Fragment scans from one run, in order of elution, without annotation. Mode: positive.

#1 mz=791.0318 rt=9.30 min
strong (>30%): 756.536 757.040 757.541 789.091
medium (5-30%): 115.111 158.967 179.074 185.071 226.954 252.140 255.088 340.038 352.257 362.934 363.016 372.987 409.268 430.915 447.186 467.293 477.949 707.982 754.576 756.013 756.618 758.038 758.591 759.541 759.574 764.930 768.029 787.568 787.648 788.589 789.056 789.134

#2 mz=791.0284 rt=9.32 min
strong (>30%): 756.534 757.038 757.540 758.041
medium (5-30%): 107.963 158.964 226.954 243.950 265.965 289.890 294.934 321.247 359.221 524.338 530.393 537.412 538.451 620.419 634.901 707.244 726.515 730.510 745.436 749.954 754.525 755.518 758.516 759.036 768.523 770.139 787.218 787.597 788.427 788.573 788.859 789.032

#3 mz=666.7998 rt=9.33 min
strong (>30%): 158.967 226.951 663.497 666.792
medium (5-30%): 129.988 265.964 268.963 283.266 312.306 325.212 327.034 362.928 365.135 366.156 392.043 421.231 431.914 449.349 559.039 606.525 615.885 632.423 641.763 642.091 647.463 662.972 664.475

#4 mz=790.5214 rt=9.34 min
strong (>30%): 756.527 757.031 757.529
medium (5-30%): 129.986 158.959 226.954 261.114 265.955 267.177 294.937 343.218 358.955 362.931 469.906 606.932 645.962 721.559 733.508 754.400 756.003 758.028 759.035 759.555 761.702 763.883 767.532 775.526 778.523 786.540 787.568 787.588 787.699 787.861 787.981 788.089 788.888

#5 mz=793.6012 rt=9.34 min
strong (>30%): 756.528 757.031 757.529 758.032 793.600
medium (5-30%): 185.188 226.953 266.829 303.163 362.924 379.177 460.180 473.287 498.904 511.302 589.425 619.449 718.367 723.092 728.014 729.002 729.528 756.028 756.599 756.849 757.127 757.622 757.872 758.528 760.518 771.658 789.604 790.544 790.590 791.548 791.593

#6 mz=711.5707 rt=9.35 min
strong (>30%): 265.964 711.572
medium (5-30%): 67.053 129.981 207.099 211.093 216.926 226.953 242.856 261.934 266.011 304.974 333.948 335.263 335.933 341.059 365.135 365.247 381.309 445.707 490.956 578.526 643.546 645.430 650.889 686.812 686.891 687.141 691.302 701.487 707.615 708.471 708.520 709.034 709.478 709.569

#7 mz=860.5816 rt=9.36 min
strong (>30%): 792.588 793.593 857.655 858.668
medium (5-30%): 91.053 196.019 213.137 221.977 225.027 226.950 230.006 235.087 241.012 243.175 265.959 266.231 315.193 349.192 355.261 447.908 457.291 473.298 503.293 559.419 600.461 603.415 719.500 728.527 793.724 794.595 830.120 843.483 856.640 857.237 858.035 858.619

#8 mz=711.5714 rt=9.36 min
strong (>30%): 711.570
medium (5-30%): 123.830 126.068 129.984 135.120 197.970 221.101 226.950 301.216 308.207 322.222 352.828 359.210 366.159 402.217 403.199 403.235 431.272 432.273 445.277 455.318 457.292 483.366 536.450 561.363 596.507 602.432 619.779 644.420 668.785 681.947 686.123 686.821 707.576 709.538 709.598

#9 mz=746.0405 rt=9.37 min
strong (>30%): 173.153 743.545
medium (5-30%): 71.023 115.112 158.964 174.155 225.161 226.956 231.191 272.208 294.944 329.187 362.929 379.919 423.353 433.316 487.354 489.334 490.347 551.873 570.393 597.405 678.373 678.482 700.900 709.388 724.833 726.515 741.998 742.500 742.605 744.034 744.169

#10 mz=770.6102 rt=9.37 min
strong (>30%): 158.966 226.949 262.250 362.922 365.135 430.912 485.284 752.591 770.620
medium (5-30%): 124.018 227.954 250.253 263.261 264.278 265.957 362.981 370.257 431.900 431.927 489.260 514.331 515.374 566.364 566.885 572.541 573.542 590.548 591.560 691.462 703.509 705.516 711.479 745.195 753.607 754.168 767.549

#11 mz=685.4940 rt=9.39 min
strong (>30%): 401.227 402.231 685.503
medium (5-30%): 155.009 158.965 169.118 226.947 230.268 251.124 257.134 261.145 262.142 263.128 265.965 269.789 269.825 278.178 290.992 331.181 333.948 357.237 362.927 377.214 377.254 401.347 401.946 403.243 419.222 489.308 629.085 642.437 666.534 666.784 667.129 682.480 683.544

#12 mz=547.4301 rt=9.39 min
strong (>30%): 263.159
medium (5-30%): 137.992 149.012 180.210 205.075 209.078 217.077 250.136 262.970 263.209 264.160 264.724 265.177 267.150 289.258 299.331 305.177 307.115 337.135 339.040 457.346 458.976 474.319 476.396 480.441 489.202 489.382 501.380 507.589 509.373 527.341 532.468 544.442 545.129 545.399 547.422

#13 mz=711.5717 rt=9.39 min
strong (>30%): 401.231 429.255 711.570
medium (5-30%): 129.984 149.022 149.126 263.138 275.099 301.140 311.286 346.209 361.236 365.129 399.200 404.265 425.237 430.260 443.173 456.330 513.398 516.349 526.155 542.842 574.381 595.031 637.376 642.525 667.777 672.445 679.456 688.505 708.983 709.242 709.513 709.574 709.718

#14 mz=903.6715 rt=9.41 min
strong (>30%): 158.964 226.949 362.917 872.598 873.103 901.639 903.668
medium (5-30%): 135.000 197.974 198.953 236.988 243.187 249.915 325.094 392.829 430.912 519.326 545.412 559.494 566.865 588.545 616.414 617.426 673.467 776.950 800.088 821.559 872.706 873.056 873.617 874.621 887.707 899.659 899.728 900.676 901.695

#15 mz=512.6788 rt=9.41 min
strong (>30%): 426.808 492.788 512.677
medium (5-30%): 107.964 123.956 129.983 141.845 158.959 158.977 226.955 252.130 265.219 266.127 268.950 274.074 280.252 307.041 341.208 365.124 399.231 443.332 444.229 447.373 453.217 469.363 469.372 473.250 492.939 509.265 510.276

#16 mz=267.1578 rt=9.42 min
strong (>30%): 267.156
medium (5-30%): 69.991 129.986 132.979 137.134 153.860 190.126 206.152 209.072 213.834 216.767 221.849 223.122 231.850 241.846 242.840 249.146 252.866 265.141 265.187

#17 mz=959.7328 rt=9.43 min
strong (>30%): 959.728
medium (5-30%): 129.985 160.969 169.002 181.965 197.972 226.952 265.965 268.999 275.155 317.204 323.125 339.282 347.250 349.135 351.033 360.182 379.136 395.378 401.244 409.274 443.340 469.915 477.190 539.109 564.382 574.395 671.233 700.336 831.924 851.557 867.472 955.679 956.694 957.678 957.743

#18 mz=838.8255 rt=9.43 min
strong (>30%): 226.951 362.924 430.909 566.883 836.060
medium (5-30%): 90.979 101.055 158.960 228.954 265.964 285.002 294.946 306.212 363.913 365.140 370.034 401.932 433.348 440.948 444.782 469.921 498.896 499.900 537.904 551.339 634.867 636.141 702.852 756.519 757.026 770.878 783.197 802.598 806.044 814.251 836.597

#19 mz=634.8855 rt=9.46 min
strong (>30%): 158.963 226.954
medium (5-30%): 90.978 91.978 107.964 130.000 159.956 161.029 163.069 197.975 208.135 213.031 226.903 241.079 251.060 289.159 306.842 308.132 321.193 325.222 330.193 349.257 361.243 362.923 379.132 388.842 419.311 463.228 463.768 501.407 543.352 563.471 599.905 631.456 631.591 632.512

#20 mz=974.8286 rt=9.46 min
strong (>30%): 158.966 226.952 362.935 430.911
medium (5-30%): 129.991 147.087 197.973 227.962 233.116 265.959 294.944 337.087 364.026 403.251 414.342 462.989 474.994 478.276 488.138 498.900 499.917 559.452 566.889 599.886 619.471 667.417 699.942 746.482 757.552 875.028 903.669 935.130 938.959 971.738 972.748 973.156

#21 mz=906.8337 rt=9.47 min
strong (>30%): 226.954 265.965 362.928 430.915 498.913 634.886 873.115
medium (5-30%): 158.994 249.148 264.157 401.944 430.961 437.186 448.084 470.006 470.934 498.902 511.039 523.326 566.893 567.873 579.016 635.906 672.074 735.542 840.085 846.610 872.608 874.622 875.604 891.029 903.628 903.688 904.694 905.174 905.314

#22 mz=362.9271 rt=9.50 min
strong (>30%): 158.964 226.951 361.237
medium (5-30%): 109.100 143.916 149.823 156.987 161.018 164.073 166.066 184.888 193.008 200.120 223.203 227.203 230.067 232.132 243.102 249.154 255.058 260.139 276.181 304.207 312.285 317.221 347.171 360.241 360.370 361.201 361.284

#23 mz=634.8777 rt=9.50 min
strong (>30%): 158.964 226.953
medium (5-30%): 90.978 119.978 156.964 171.062 184.091 184.923 198.243 206.082 226.989 227.967 228.959 236.109 254.208 265.970 285.044 311.294 320.203 320.708 352.415 387.681 429.268 430.919 432.921 499.364 528.355 569.447 569.490 601.420 613.265 631.415 631.458 631.505

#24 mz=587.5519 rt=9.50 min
strong (>30%): 158.969 587.552
medium (5-30%): 119.995 121.104 122.974 162.939 177.051 184.893 226.957 227.127 228.141 248.207 249.144 250.956 252.890 276.002 282.318 313.270 321.242 325.218 331.223 333.206 346.272 362.926 427.893 438.050 453.538 457.311 473.824 478.480 522.352 561.371 584.925 585.455

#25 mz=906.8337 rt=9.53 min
strong (>30%): 158.964 226.951 362.925
medium (5-30%): 133.991 161.056 224.167 227.960 229.010 264.943 279.229 291.163 294.941 303.160 311.309 322.998 336.959 401.944 430.909 490.411 498.904 563.399 566.905 567.911 611.410 631.415 643.449 647.425 702.890 749.036 813.571 869.958 872.614 874.080 881.078 904.149 904.574

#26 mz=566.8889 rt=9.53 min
strong (>30%): 158.963 226.952
medium (5-30%): 90.977 129.978 130.988 159.966 160.976 163.008 184.893 184.983 189.045 197.966 203.076 227.952 230.925 255.919 258.953 265.863 267.161 282.276 282.916 282.987 283.294 309.319 310.308 420.268 426.885 429.292 431.400 435.092 499.289 533.344 539.220 563.460 564.357

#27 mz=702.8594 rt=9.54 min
strong (>30%): 158.964 226.952
medium (5-30%): 59.047 130.026 150.926 159.025 162.999 172.170 208.119 223.196 226.901 227.957 236.260 242.933 287.182 290.928 294.172 294.937 297.178 297.209 319.188 362.923 365.134 397.232 398.005 430.906 494.433 566.882 601.393 672.446 699.511 700.506
weak (<5%): 226.189 249.099 401.223

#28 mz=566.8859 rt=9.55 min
strong (>30%): 158.965 226.952
medium (5-30%): 90.976 106.927 129.988 132.027 137.824 148.932 149.919 157.809 158.011 159.000 159.962 228.943 228.964 229.045 230.984 241.157 250.148 252.917 267.160 272.914 282.340 283.290 293.017 310.295 362.918 375.105 534.338 564.931 565.363

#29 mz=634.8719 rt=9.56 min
strong (>30%): 158.964 226.952
medium (5-30%): 48.961 64.967 87.097 129.985 132.846 159.061 162.942 215.087 225.128 227.960 242.066 252.879 263.251 271.900 273.180 286.997 294.933 297.277 329.249 332.301 337.077 349.236 364.916 419.284 498.884 507.961 522.517 560.473 569.359 608.740 632.537 632.942

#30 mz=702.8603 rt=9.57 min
strong (>30%): 158.963 226.950
medium (5-30%): 79.951 90.982 151.048 227.944 227.952 233.049 265.961 271.909 294.938 347.291 362.921 365.137 366.135 401.232 430.911 498.903 632.631 676.447 701.000
weak (<5%): 129.990 164.914 217.080 228.952 229.177 243.947 294.958 298.064 301.219 370.880 420.946 461.249 565.142 641.489 679.145

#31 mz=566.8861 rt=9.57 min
strong (>30%): 90.977 158.963 226.950
medium (5-30%): 94.893 99.042 103.110 159.118 161.017 164.906 185.060 197.914 198.978 219.928 220.093 225.869 227.949 228.960 249.171 282.279 283.065 298.928 299.314 310.305 311.303 319.969 362.928 363.922 382.854 431.001 469.964 497.332 498.885 564.524 565.105 565.384

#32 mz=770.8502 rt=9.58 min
strong (>30%): 158.964 226.950
medium (5-30%): 48.914 65.895 69.074 70.054 90.980 129.985 159.962 160.974 167.007 184.047 195.780 227.955 262.244 265.962 275.126 289.911 294.942 310.154 354.926 362.924 430.912 430.979 437.208 488.327 498.894 503.274 541.115 574.398 631.951 727.506 741.562 747.232 767.506 768.437

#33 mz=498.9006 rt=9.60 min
strong (>30%): 158.964 226.950
medium (5-30%): 90.977 99.996 112.115 149.943 159.980 162.947 164.945 184.888 185.889 203.109 212.772 215.986 224.946 227.945 228.947 230.933 252.876 252.905 294.937 307.063 317.166 362.932
weak (<5%): 159.804

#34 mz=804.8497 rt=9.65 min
strong (>30%): 226.952 362.929 430.913
medium (5-30%): 158.963 227.956 294.933 431.914 498.904 499.898 566.893 634.876 635.907 702.866 769.101 770.854
weak (<5%): 129.986 248.749 401.957 437.651 499.914 561.584 636.488 636.899 702.960

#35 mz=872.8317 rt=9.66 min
strong (>30%): 226.951 362.926 430.911
medium (5-30%): 65.083 130.163 152.148 157.014 158.963 158.996 159.973 182.035 228.953 238.897 294.936 306.888 319.356 333.954 335.186 364.940 403.040 430.322 431.930 447.897 498.900 566.889 587.558 611.482 626.258 633.434 634.884 702.865 782.489 805.535 805.665 836.846 870.437

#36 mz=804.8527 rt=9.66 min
strong (>30%): 226.952 362.924 430.916
medium (5-30%): 104.113 107.968 158.968 164.902 183.075 184.075 215.017 222.031 236.084 242.925 243.908 280.206 288.043 294.945 296.299 306.895 326.995 467.224 468.936 498.900 499.901 521.197 566.889 579.052 611.339 629.332 660.804 702.849 770.427 770.526 801.600 802.006 802.941

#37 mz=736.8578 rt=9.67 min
strong (>30%): 226.951 362.922 430.909
medium (5-30%): 107.900 127.167 158.960 180.213 184.083 212.903 218.928 228.961 253.146 265.956 270.015 294.940 365.133 379.781 395.887 400.811 418.227 421.250 431.883 431.914 468.807 498.898 502.889 550.339 566.884 566.934 634.879 638.660 677.278 703.500 706.484 729.598 735.006

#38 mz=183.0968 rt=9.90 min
strong (>30%): 97.968 100.931 141.960
medium (5-30%): 68.929 80.079 88.933 95.973 96.948 98.963 99.946 105.076 108.943 110.953 110.976 112.958 113.964 114.935 114.955 114.971 115.965 116.969 117.943 118.941 123.957 128.937 132.947 140.957 144.970 145.931 152.976 153.003 154.047 159.971 162.946 169.049 172.902

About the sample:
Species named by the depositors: Homo sapiens
Acquired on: maXis
Preparation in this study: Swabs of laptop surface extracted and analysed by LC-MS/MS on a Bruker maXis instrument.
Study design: Swab samples were collected from a laptop surface and analysed by LC-MS/MS to profile surface chemistry.
Setting: laptop surface
Material: laptop surface swab
Title: laptop v3
